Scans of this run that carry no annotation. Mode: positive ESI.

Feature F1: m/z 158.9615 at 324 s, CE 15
{"peaks": {"102.1184": 846, "110.9490": 846, "142.0682": 999}}

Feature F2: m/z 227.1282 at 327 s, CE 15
{"peaks": {"107.9033": 250, "111.8914": 281, "112.0394": 401, "120.0540": 375, "124.9151": 999, "141.9562": 234, "144.0784": 624, "148.9918": 297, "154.0462": 359, "171.9498": 297, "208.9433": 421}}

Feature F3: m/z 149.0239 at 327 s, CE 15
{"peaks": {"110.0632": 613, "121.0290": 999, "138.5707": 538}}

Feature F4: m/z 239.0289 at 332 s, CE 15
{"peaks": {"113.9083": 325, "115.8508": 441, "120.9688": 511, "132.0553": 558, "134.9025": 511, "138.0618": 511, "151.9938": 534, "152.9088": 720, "153.9620": 488, "156.8937": 581, "169.9017": 441, "178.9105": 488, "197.1328": 999, "202.8842": 349, "203.1416": 372, "204.8317": 697, "206.8701": 418}}

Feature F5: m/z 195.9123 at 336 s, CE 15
{"peaks": {"107.0836": 368, "115.0575": 552, "136.9316": 500, "139.0558": 579, "152.0656": 999, "153.0682": 683, "157.0142": 789, "158.0658": 394, "165.0744": 447, "178.0764": 682, "181.0755": 421}}

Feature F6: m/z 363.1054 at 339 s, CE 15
{"peaks": {"115.0933": 500, "124.9720": 275, "147.0806": 500, "171.0098": 296, "171.8583": 357, "188.0127": 999, "199.0070": 245, "199.0273": 245, "209.0084": 326, "209.1004": 306, "219.0169": 398, "263.0648": 306, "275.0258": 306, "276.1094": 306, "280.9763": 408, "313.0749": 296, "321.0995": 285, "325.0759": 255}}

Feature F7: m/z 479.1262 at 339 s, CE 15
{"peaks": {"107.0824": 341, "147.9837": 292, "165.0242": 967, "196.9999": 358, "197.1517": 250, "250.0644": 250, "281.1735": 300, "302.1327": 250, "303.0212": 592, "303.0868": 593, "303.0945": 999, "304.0880": 238, "304.1447": 242, "305.1750": 267, "363.1053": 317, "453.1884": 333, "467.6793": 358, "479.1222": 875}}

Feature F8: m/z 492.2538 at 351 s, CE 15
{"peaks": {"128.0015": 491, "152.0712": 650, "198.0481": 444, "205.1924": 428, "213.0753": 476, "217.9505": 460, "283.0273": 491, "289.1345": 745, "290.1028": 555, "315.1131": 491, "319.9814": 729, "325.0513": 460, "345.0301": 999, "347.1748": 698, "355.9959": 672, "356.0052": 990, "416.0270": 460, "448.9872": 714}}

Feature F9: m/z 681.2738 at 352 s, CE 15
{"peaks": {"228.0641": 549, "235.1295": 333, "300.0090": 333, "347.1102": 270, "382.2468": 342, "393.1301": 306, "466.2239": 351, "469.8170": 324, "490.8680": 441, "491.2744": 342, "493.1994": 279, "499.2075": 279, "506.1621": 369, "593.0609": 333, "611.8247": 468, "654.3432": 342, "671.3877": 369, "681.2706": 999}}

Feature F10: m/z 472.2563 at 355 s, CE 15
{"peaks": {"142.0787": 45, "157.9688": 45, "189.0572": 45, "192.1021": 56, "211.0532": 49, "215.1390": 45, "291.1210": 91, "295.1833": 74, "297.1666": 62, "297.2066": 55, "300.1556": 999, "339.1183": 44, "394.7836": 44, "427.9466": 41, "455.2281": 41, "461.1836": 44, "470.1626": 44, "472.2538": 621}}

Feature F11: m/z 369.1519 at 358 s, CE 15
{"peaks": {"105.0729": 570, "107.0780": 310, "111.9410": 999, "137.0633": 355, "147.1184": 355, "149.0616": 322, "157.0634": 278, "157.0777": 400, "161.0032": 300, "189.0523": 544, "193.1180": 988, "194.0820": 377, "265.0955": 355, "276.0688": 400, "288.1319": 322, "293.1147": 333, "331.6573": 311, "362.9932": 533}}

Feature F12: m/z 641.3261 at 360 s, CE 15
{"peaks": {"173.1997": 84, "258.3221": 62, "265.9178": 85, "326.1554": 113, "370.1507": 71, "375.1910": 69, "381.0409": 85, "405.0497": 64, "437.2377": 76, "446.1435": 97, "469.1779": 62, "510.1935": 97, "525.1348": 81, "587.7984": 72, "611.3234": 85, "611.8146": 102, "625.3033": 79, "641.3250": 999}}

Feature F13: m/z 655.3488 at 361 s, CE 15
{"peaks": {"107.0873": 7, "146.9442": 6, "158.0603": 5, "287.1481": 6, "293.1368": 6, "329.1710": 8, "384.1379": 8, "450.1833": 7, "459.2310": 6, "472.6864": 6, "505.5821": 6, "556.8281": 7, "566.1750": 8, "587.2419": 32, "590.2474": 7, "607.7474": 7, "642.9127": 6, "655.3513": 999}}

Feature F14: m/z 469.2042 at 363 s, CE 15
{"peaks": {"125.0292": 29, "130.9676": 37, "137.0596": 35, "153.0414": 26, "165.0914": 42, "183.0331": 29, "232.1403": 26, "236.0911": 52, "246.0368": 52, "253.1163": 27, "271.9589": 41, "293.1730": 999, "294.1799": 90, "296.1223": 85, "296.1292": 105, "297.1679": 71, "345.1820": 41, "346.1889": 37}}

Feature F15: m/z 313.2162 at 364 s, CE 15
{"peaks": {"115.0576": 485, "126.9733": 508, "143.0859": 981, "145.9796": 701, "153.0250": 526, "163.0054": 683, "166.9351": 579, "168.9967": 999, "177.0909": 736, "182.9559": 981, "184.0697": 508, "193.9112": 473, "210.8798": 491, "211.8715": 543, "242.0593": 579, "255.0808": 473, "258.0792": 561, "262.9081": 491}}

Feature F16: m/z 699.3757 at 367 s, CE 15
{"peaks": {"130.0867": 42, "168.0263": 37, "272.9895": 36, "275.2903": 56, "282.2948": 38, "297.1268": 39, "298.1291": 39, "339.9952": 44, "357.1024": 48, "373.1883": 48, "422.0354": 43, "472.1777": 79, "510.2692": 35, "511.4399": 47, "640.6760": 41, "654.1509": 41, "677.4249": 53, "699.3774": 999}}

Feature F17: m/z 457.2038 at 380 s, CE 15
{"peaks": {"249.1059": 20, "278.1928": 22, "281.1721": 999, "281.3150": 26, "282.1758": 175, "285.7958": 26, "336.1473": 23, "457.2049": 124}}

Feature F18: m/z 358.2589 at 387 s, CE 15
{"peaks": {"108.0461": 785, "117.0587": 416, "119.0885": 547, "137.1342": 738, "146.1611": 428, "151.0043": 476, "159.1161": 392, "183.0304": 999, "184.0319": 416, "184.1212": 464, "209.0819": 488, "233.0298": 773, "304.1791": 404, "312.0626": 416, "329.0633": 928, "330.0709": 380, "331.1393": 690, "358.2599": 452}}

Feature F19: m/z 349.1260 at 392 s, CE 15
{"peaks": {"117.0708": 185, "123.0792": 276, "154.0797": 164, "157.9865": 129, "171.1186": 164, "183.0400": 133, "193.0546": 999, "197.0965": 199, "201.0935": 115, "204.1441": 224, "240.1513": 136, "249.0798": 178, "265.1810": 192, "278.9886": 147, "288.2018": 136, "309.1150": 227, "311.1112": 129, "339.2084": 147}}

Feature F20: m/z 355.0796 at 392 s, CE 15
{"peaks": {"100.9886": 425, "115.0567": 404, "119.0854": 617, "128.0625": 999, "140.9894": 457, "161.1377": 357, "166.8002": 468, "167.0894": 414, "173.0952": 425, "196.1219": 489, "197.0791": 553, "197.1313": 553, "198.1393": 457, "199.1479": 446, "223.1010": 361, "273.1178": 500, "337.2589": 988, "341.2467": 372}}

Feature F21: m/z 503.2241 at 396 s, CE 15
{"peaks": {"115.0823": 162, "145.1012": 117, "175.0404": 183, "185.0453": 197, "243.1133": 180, "283.0836": 213, "326.1844": 214, "327.1508": 160, "329.2110": 999, "330.0494": 117, "331.2250": 219, "331.2348": 132, "374.8649": 128, "382.3481": 238, "383.3451": 135, "404.2268": 128, "410.9519": 197, "441.0755": 121}}

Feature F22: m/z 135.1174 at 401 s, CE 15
{"peaks": {"133.6183": 999}}

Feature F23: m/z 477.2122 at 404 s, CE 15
{"peaks": {"131.0531": 166, "169.0629": 215, "175.1497": 170, "215.0780": 218, "220.9770": 448, "245.9226": 137, "249.1095": 999, "250.1142": 784, "300.1598": 237, "301.1488": 130, "303.1549": 259, "303.1974": 166, "329.0709": 148, "331.0692": 226, "358.1160": 163, "362.1089": 137, "397.7020": 189, "438.4176": 207}}

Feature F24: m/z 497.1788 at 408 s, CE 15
{"peaks": {"151.0772": 277, "167.0729": 112, "197.0621": 116, "198.9637": 782, "261.1108": 129, "291.8146": 113, "321.0407": 113, "325.0740": 203, "326.0687": 148, "327.0687": 464, "347.1249": 287, "371.0556": 227, "373.0746": 129, "385.1397": 126, "389.0083": 126, "399.2177": 116, "454.2616": 113, "497.1770": 999}}

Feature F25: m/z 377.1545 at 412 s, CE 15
{"peaks": {"104.9902": 92, "118.9704": 60, "118.9746": 73, "120.9882": 71, "136.0529": 50, "141.0716": 74, "145.0641": 45, "154.0638": 117, "169.0647": 84, "169.0866": 225, "170.0671": 62, "179.0697": 58, "182.0552": 72, "197.0809": 561, "198.0848": 96, "201.1214": 55, "201.1264": 72, "377.1545": 999}}

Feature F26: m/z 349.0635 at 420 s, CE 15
{"peaks": {"130.0716": 877, "143.0873": 682, "144.0916": 585, "147.0793": 731, "159.0445": 585, "161.1355": 999, "162.8936": 609, "187.1007": 634, "187.1428": 950, "188.0795": 877, "203.0901": 585, "213.8529": 634, "219.1068": 560, "241.1550": 634, "245.2288": 828, "305.1748": 585, "307.1308": 682, "333.2057": 634}}

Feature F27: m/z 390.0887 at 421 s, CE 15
{"peaks": {"132.0114": 685, "149.0231": 999, "149.0282": 563, "165.0721": 509, "165.0952": 615, "171.1380": 615, "193.0339": 509, "199.1064": 562, "205.0289": 404, "215.0977": 790, "251.1764": 457, "263.0959": 446, "277.1501": 492, "285.1946": 579, "289.1456": 579, "311.0723": 615, "344.0587": 615, "376.1961": 843}}

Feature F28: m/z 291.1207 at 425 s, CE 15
{"peaks": {"105.0710": 726, "106.0005": 581, "107.0180": 599, "137.0289": 599, "139.0049": 599, "142.0799": 527, "143.0862": 527, "143.8998": 581, "157.8972": 545, "173.1283": 581, "175.0784": 799, "189.0729": 545, "199.1510": 999, "207.0995": 818, "209.1167": 563, "216.1730": 599, "221.1012": 781, "278.1734": 545}}

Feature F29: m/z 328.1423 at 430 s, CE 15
{"peaks": {"108.0873": 397, "129.0691": 557, "129.0733": 472, "144.1022": 575, "151.1468": 438, "157.0646": 684, "185.1522": 410, "203.1432": 410, "207.0737": 383, "208.1025": 999, "209.8738": 492, "216.1045": 383, "222.1483": 397, "223.8984": 383, "232.1093": 383, "268.9919": 397, "269.1719": 479, "287.1186": 698}}

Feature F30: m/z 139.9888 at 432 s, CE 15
{"peaks": {"102.2819": 466, "105.1629": 566, "115.0552": 799, "116.0602": 999, "126.5789": 500, "128.0694": 966}}

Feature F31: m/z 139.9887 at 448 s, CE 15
{"peaks": {"139.9847": 999}}

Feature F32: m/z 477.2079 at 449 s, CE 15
{"peaks": {"123.0523": 65, "123.0571": 72, "133.1012": 54, "142.0577": 35, "146.0105": 34, "249.1698": 73, "258.2200": 80, "293.2217": 47, "301.2245": 36, "302.7407": 46, "303.2290": 62, "330.2124": 36, "347.2334": 87, "380.1865": 39, "438.2979": 999, "439.2921": 77, "439.2998": 157, "477.2078": 218}}

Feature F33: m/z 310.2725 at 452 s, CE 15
{"peaks": {"110.0588": 251, "116.9950": 225, "129.0738": 277, "135.8707": 156, "161.0078": 165, "192.8692": 294, "208.0677": 199, "209.8715": 999, "210.0735": 208, "210.8781": 243, "227.8815": 225, "227.8925": 173, "250.9035": 277, "252.0825": 191, "273.0362": 199, "283.1400": 243, "284.2069": 156, "291.2825": 191}}

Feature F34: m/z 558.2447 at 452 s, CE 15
{"peaks": {"112.9899": 457, "119.0839": 610, "135.1177": 423, "142.9383": 305, "168.9596": 440, "185.1353": 254, "224.9164": 491, "316.0283": 525, "341.0297": 372, "372.3991": 576, "398.8321": 372, "438.3012": 999, "439.3015": 576, "453.1764": 356, "479.3045": 406, "515.0292": 440, "525.7043": 271, "544.3378": 288}}

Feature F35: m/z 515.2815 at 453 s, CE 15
{"peaks": {"160.1198": 459, "192.2261": 769, "293.8254": 379, "295.0448": 471, "318.8163": 299, "339.0961": 321, "341.2102": 344, "342.2086": 287, "343.2147": 328, "343.2227": 570, "344.9118": 344, "351.0854": 390, "351.6727": 287, "360.8099": 310, "428.7930": 264, "437.2147": 344, "480.0794": 276, "508.0152": 999}}

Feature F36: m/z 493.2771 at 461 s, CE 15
{"peaks": {"156.8903": 87, "186.0737": 110, "207.0367": 95, "224.8707": 268, "247.0624": 118, "251.9470": 102, "280.0005": 126, "306.0850": 185, "327.7720": 95, "344.2481": 122, "347.1667": 95, "359.1272": 91, "412.1933": 185, "450.2482": 98, "475.2696": 559, "475.2853": 112, "477.2190": 114, "493.2787": 999}}

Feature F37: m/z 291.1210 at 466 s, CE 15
{"peaks": {"106.0771": 468, "117.0517": 468, "125.0725": 780, "135.1158": 531, "184.8533": 905, "192.1006": 500, "193.9294": 624, "202.0652": 999, "205.1554": 843, "211.0881": 593, "249.1961": 749}}

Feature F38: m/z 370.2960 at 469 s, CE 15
{"peaks": {"107.0846": 599, "119.0854": 428, "142.9762": 542, "156.9820": 685, "159.1169": 885, "206.9724": 999, "225.0607": 428, "251.1100": 457, "262.8637": 571, "289.8932": 540, "309.3365": 571, "312.1205": 485, "333.1447": 428, "349.0702": 685}}

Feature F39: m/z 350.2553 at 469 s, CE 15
{"peaks": {"115.0954": 910, "116.0959": 999, "133.9053": 589, "171.1256": 357, "175.0349": 428, "206.0629": 357, "223.8537": 268, "232.2040": 535, "246.7556": 268, "250.1361": 642, "266.0892": 928, "267.1245": 553, "309.1859": 268, "328.2950": 268}}

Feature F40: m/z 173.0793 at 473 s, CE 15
{"peaks": {"132.0540": 500, "133.0770": 739, "142.0786": 999, "160.1073": 785}}

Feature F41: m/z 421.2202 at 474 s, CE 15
{"peaks": {"137.9924": 490, "184.8860": 545, "193.0488": 272, "203.0606": 254, "220.8100": 381, "221.0180": 309, "223.1085": 908, "247.0588": 381, "269.0591": 345, "287.1636": 400, "295.1193": 509, "363.2222": 291, "376.2628": 999}}

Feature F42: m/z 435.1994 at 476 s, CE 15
{"peaks": {"188.1132": 319, "189.0458": 348, "249.0490": 898, "252.0833": 449, "271.7878": 304, "275.0901": 391, "283.8896": 391, "292.2071": 391, "303.8339": 999, "304.8655": 434, "308.7612": 290, "314.1432": 391, "316.2030": 333, "391.2739": 348, "405.0893": 290, "418.3174": 333, "430.5271": 405, "430.9204": 622}}

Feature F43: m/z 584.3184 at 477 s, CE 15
{"peaks": {"151.1503": 994, "153.0952": 476, "178.0268": 308, "183.0417": 266, "200.8655": 238, "288.2021": 588, "322.0127": 308, "324.1808": 546, "329.9745": 350, "333.0116": 448, "382.7770": 266, "408.3156": 266, "426.7661": 406, "444.2024": 378, "458.7610": 238, "459.2326": 322, "557.3232": 420, "584.3226": 999}}

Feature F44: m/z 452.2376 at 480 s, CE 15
{"peaks": {"114.0704": 168, "122.9753": 270, "128.8601": 494, "207.1153": 281, "215.8390": 427, "253.9957": 292, "276.9136": 258, "307.1671": 337, "397.3322": 202, "400.3123": 314, "404.2254": 382, "413.2700": 977, "417.7064": 808, "419.2249": 314, "426.9434": 427, "431.0299": 247, "443.8294": 326, "452.2360": 999}}

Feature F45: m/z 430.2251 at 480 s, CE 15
{"peaks": {"131.0864": 259, "145.1009": 389, "166.0828": 389, "168.0801": 370, "218.0914": 444, "307.8569": 278, "314.7787": 537, "315.9158": 278, "325.0506": 574, "344.2991": 278, "350.1159": 333, "352.4254": 999, "391.6863": 278}}

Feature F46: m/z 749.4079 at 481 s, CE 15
{"peaks": {"239.0789": 562, "275.0844": 416, "279.1183": 500, "322.2519": 416, "395.8083": 520, "403.9105": 416, "453.3292": 520, "484.3197": 624, "492.7292": 645, "498.2034": 624, "502.2394": 479, "517.6143": 937, "523.7187": 999, "543.1994": 541, "602.7281": 479, "643.6222": 603, "681.3215": 541, "694.6263": 500}}

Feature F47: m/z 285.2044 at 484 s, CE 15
{"peaks": {"100.9579": 315, "106.0870": 999, "132.9786": 179, "148.0068": 379, "171.1484": 189, "174.8650": 294, "176.8593": 305, "193.2408": 158, "211.0984": 179, "227.1968": 293, "227.2060": 512, "233.0997": 715, "285.2036": 358}}

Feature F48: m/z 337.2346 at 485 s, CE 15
{"peaks": {"127.0333": 134, "135.1041": 72, "163.9820": 85, "164.0858": 85, "166.0884": 139, "182.0860": 188, "203.0732": 121, "206.8232": 85, "210.1282": 81, "221.0621": 179, "234.8876": 89, "240.1701": 63, "266.1104": 107, "280.1314": 72, "294.1417": 89, "337.2355": 999}}

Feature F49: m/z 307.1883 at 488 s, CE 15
{"peaks": {"111.9819": 714, "123.8915": 612, "125.0745": 408, "133.1046": 856, "136.0766": 387, "139.0170": 306, "142.9657": 999, "160.8365": 387, "179.0840": 326, "198.1503": 489, "209.8680": 775, "209.8764": 459, "238.1540": 306, "268.9990": 795, "276.0674": 387, "289.2273": 428}}

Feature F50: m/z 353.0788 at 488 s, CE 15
{"peaks": {"102.1227": 892, "121.1348": 535, "142.0083": 999, "142.0744": 606, "189.0540": 678, "197.0290": 785, "212.9230": 678, "242.8851": 535, "252.8768": 714, "256.9418": 571, "286.2313": 678, "309.1596": 606, "338.1640": 928}}

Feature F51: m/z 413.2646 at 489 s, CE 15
{"peaks": {"106.0673": 575, "132.9849": 212, "146.1056": 484, "156.0447": 242, "237.1561": 227, "256.8919": 439, "300.8907": 302, "302.1418": 620, "303.2100": 363, "307.8281": 272, "377.0957": 439, "390.0082": 272, "413.2643": 999}}

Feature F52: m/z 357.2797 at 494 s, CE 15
{"peaks": {"113.9076": 611, "121.0314": 833, "179.0606": 694, "221.7866": 472, "224.0978": 721, "226.0947": 665, "253.1313": 500, "257.0738": 472, "273.8490": 749, "278.1492": 860, "279.7738": 833, "279.9088": 638, "285.0450": 583, "296.2913": 522, "304.3316": 469, "306.2139": 611, "313.2044": 555, "330.8449": 999}}

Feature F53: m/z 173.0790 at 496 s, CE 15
{"peaks": {"106.5595": 789, "133.0648": 999, "149.0219": 307, "155.4171": 504, "161.1044": 526}}

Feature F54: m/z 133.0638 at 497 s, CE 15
{"peaks": {"105.0455": 999, "127.9623": 340, "133.0647": 723}}

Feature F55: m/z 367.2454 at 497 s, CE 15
{"peaks": {"141.0739": 586, "188.0480": 551, "193.0453": 999, "275.1532": 655, "283.8760": 482, "306.8506": 517, "308.2928": 517, "352.0406": 723}}

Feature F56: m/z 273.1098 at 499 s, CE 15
{"peaks": {"107.0869": 558, "119.8778": 558, "182.0973": 604, "199.1470": 465, "200.1080": 534, "202.0513": 999, "207.0067": 418, "234.1808": 674, "239.7824": 511, "254.0532": 349, "257.1326": 349, "273.1117": 581}}

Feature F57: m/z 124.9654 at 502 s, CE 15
{"peaks": {"124.0883": 999}}

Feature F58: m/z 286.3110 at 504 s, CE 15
{"peaks": {"144.9297": 345, "146.0844": 505, "147.0819": 706, "155.0840": 313, "160.0796": 525, "175.0757": 392, "190.1612": 999, "204.9662": 274, "219.9036": 333, "229.1067": 411, "231.1256": 274, "237.8298": 372, "286.3119": 784}}

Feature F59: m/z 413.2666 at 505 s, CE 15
{"peaks": {"107.0620": 387, "137.0108": 428, "186.0624": 408, "194.9646": 367, "230.0693": 693, "230.8134": 285, "236.9330": 326, "239.1737": 612, "246.0926": 591, "255.0974": 428, "278.9043": 999, "300.3299": 530, "302.0310": 326, "323.1933": 306, "349.1769": 489, "372.2474": 510, "386.2688": 285, "413.2689": 951}}

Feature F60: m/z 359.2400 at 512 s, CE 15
{"peaks": {"102.0918": 68, "117.0726": 65, "141.8609": 87, "171.0545": 51, "173.1320": 82, "186.1036": 60, "223.0867": 63, "280.9575": 63, "283.8805": 48, "299.2029": 46, "315.3449": 80, "316.2031": 39, "318.2737": 53, "321.3225": 46, "340.3619": 56, "344.1625": 48, "347.0871": 77, "359.2401": 999}}

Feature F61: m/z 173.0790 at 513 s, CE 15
{"peaks": {"106.0643": 809, "121.0774": 904, "133.0641": 999, "141.0712": 856, "159.0906": 809, "162.1012": 809}}

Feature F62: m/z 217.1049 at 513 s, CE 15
{"peaks": {"104.0563": 333, "128.0612": 400, "134.0695": 666, "136.9678": 533, "140.0693": 999, "143.0729": 843, "144.0810": 555, "145.0675": 866, "149.0951": 333, "155.0872": 755, "157.0174": 355, "162.0900": 355, "162.1035": 555, "192.1146": 466, "203.8740": 488}}

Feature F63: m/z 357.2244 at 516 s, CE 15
{"peaks": {"117.0741": 420, "119.0862": 999, "133.0615": 348, "134.0948": 289, "141.9702": 246, "166.8753": 319, "192.1281": 333, "201.0891": 333, "240.1661": 463, "243.8641": 565, "253.8502": 275, "254.1059": 304, "310.1924": 304, "327.7256": 246, "338.7014": 536, "341.3554": 290, "343.2751": 376, "357.2220": 290}}

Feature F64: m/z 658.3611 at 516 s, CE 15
{"peaks": {"168.1090": 19, "184.8889": 35, "225.1279": 19, "266.0381": 18, "287.1442": 32, "292.0266": 17, "318.0894": 17, "331.1792": 25, "359.3027": 16, "385.1835": 18, "394.4013": 18, "406.2124": 16, "567.1066": 16, "599.4299": 16, "602.7224": 16, "606.3335": 20, "647.8594": 16, "658.3596": 999}}

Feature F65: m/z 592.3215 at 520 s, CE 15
{"peaks": {"155.0660": 208, "168.8942": 125, "183.0986": 87, "240.0032": 125, "310.9440": 225, "313.2758": 108, "333.1430": 125, "339.2378": 87, "382.0721": 96, "419.2218": 96, "425.2964": 125, "442.8425": 92, "480.2201": 141, "547.0775": 100, "548.0644": 137, "550.3795": 129, "572.9941": 162, "592.3202": 999}}

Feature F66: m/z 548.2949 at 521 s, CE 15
{"peaks": {"127.0551": 22, "185.1341": 31, "200.1004": 34, "249.1649": 40, "252.9182": 23, "265.0740": 28, "271.1571": 36, "325.1535": 25, "344.7697": 22, "353.2859": 22, "370.3200": 22, "407.1993": 43, "419.2224": 27, "438.0594": 24, "479.8847": 25, "517.8752": 22, "527.6290": 34, "548.2922": 999}}

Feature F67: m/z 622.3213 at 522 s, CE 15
{"peaks": {"156.0674": 364, "158.9672": 243, "227.0288": 270, "260.8142": 257, "263.1285": 338, "288.6921": 216, "309.1397": 378, "341.2956": 230, "347.7888": 257, "358.1527": 257, "389.1842": 405, "397.7961": 243, "523.0106": 364, "535.3608": 486, "546.8396": 216, "575.2496": 513, "586.7098": 270, "622.3264": 999}}

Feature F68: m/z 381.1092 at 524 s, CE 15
{"peaks": {"128.9816": 210, "140.8845": 276, "169.0761": 381, "235.8820": 263, "246.8802": 302, "253.8559": 486, "254.8343": 394, "273.2967": 223, "277.0272": 210, "286.1109": 539, "300.3004": 276, "306.1435": 999, "326.7858": 302, "328.8378": 263, "329.1898": 223, "341.1164": 473, "345.1308": 223, "351.1922": 302}}

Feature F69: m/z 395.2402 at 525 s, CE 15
{"peaks": {"123.0777": 291, "156.8991": 272, "232.0680": 272, "239.0265": 490, "303.2319": 272, "327.8311": 999, "341.8877": 309, "349.2362": 345, "373.0545": 272, "373.1016": 254, "395.2416": 327}}

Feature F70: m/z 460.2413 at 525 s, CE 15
{"peaks": {"118.0663": 387, "169.0835": 347, "172.0848": 612, "182.1156": 408, "186.9034": 632, "191.0946": 530, "218.9356": 408, "244.2399": 428, "252.1725": 447, "262.8373": 469, "263.1652": 347, "282.2304": 469, "297.1259": 347, "312.2922": 999, "367.6905": 408, "406.3614": 387, "407.6638": 612, "438.7819": 489}}

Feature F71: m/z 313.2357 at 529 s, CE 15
{"peaks": {"145.9751": 583, "149.0249": 999, "149.0908": 833, "163.0547": 611, "166.0236": 611, "186.1275": 638, "196.0891": 389, "198.0804": 555, "219.0888": 500, "257.1415": 472, "293.0176": 805}}

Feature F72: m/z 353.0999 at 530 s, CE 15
{"peaks": {"111.0647": 673, "120.8839": 673, "156.9806": 545, "175.0286": 641, "211.1064": 769, "218.8353": 577, "230.1352": 308, "230.1400": 999, "247.1955": 801, "294.1241": 865, "295.0816": 641, "312.1960": 865, "315.1971": 769}}

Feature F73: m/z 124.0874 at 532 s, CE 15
{"peaks": {"110.1868": 441, "124.0851": 999}}

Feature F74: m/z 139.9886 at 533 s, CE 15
{"peaks": {"115.0547": 677, "124.0776": 999}}

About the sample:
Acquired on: Waters SYNAPT G2-S
